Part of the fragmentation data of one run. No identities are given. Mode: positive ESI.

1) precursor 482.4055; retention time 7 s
major: m/z 283.177	465.376	482.402
minor: m/z 89.061	133.086	177.114	223.061	224.063	239.149	283.047

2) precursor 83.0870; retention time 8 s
major: m/z 55.054	83.085
minor: m/z 67.055

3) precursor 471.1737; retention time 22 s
major: m/z 112.894	306.913	325.117	352.898	429.162	471.171
minor: m/z 114.892	166.946	299.143	410.903

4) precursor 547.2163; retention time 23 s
major: m/z 136.939	202.969	218.943	284.972	300.946	382.950	448.978	464.950
minor: m/z 366.974	547.217

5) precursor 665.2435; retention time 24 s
major: m/z 315.095	315.132	333.111	443.147	529.210	647.234	665.249
minor: m/z 587.219	605.238	629.227

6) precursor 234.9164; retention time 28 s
major: m/z 136.940
minor: m/z 234.917

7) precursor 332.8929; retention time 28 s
major: m/z 136.941	234.919	272.943	332.897
minor: m/z 136.976	176.880	315.161

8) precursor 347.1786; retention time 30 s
major: m/z 259.042	285.025	302.038	302.975	303.039	347.175
minor: m/z 194.034	214.062	289.113	303.022

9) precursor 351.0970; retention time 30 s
major: m/z 59.062	207.102	252.930

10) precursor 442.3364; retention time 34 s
major: m/z 175.134	425.310	442.336
minor: m/z 59.051	117.093	233.175

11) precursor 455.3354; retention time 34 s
major: m/z 69.043	69.048	261.116	355.060	373.192	402.282	402.309	420.318	438.339

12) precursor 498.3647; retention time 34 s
major: m/z 115.075	179.070	372.971	381.293	416.211	436.198	445.328	463.342	481.354	498.368

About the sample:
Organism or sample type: Homo sapiens
Study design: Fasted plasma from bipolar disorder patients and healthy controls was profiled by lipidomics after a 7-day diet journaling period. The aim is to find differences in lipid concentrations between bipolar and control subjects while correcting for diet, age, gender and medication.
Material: fasted plasma
Clinical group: healthy control
Method: positive mode QTOF
Project: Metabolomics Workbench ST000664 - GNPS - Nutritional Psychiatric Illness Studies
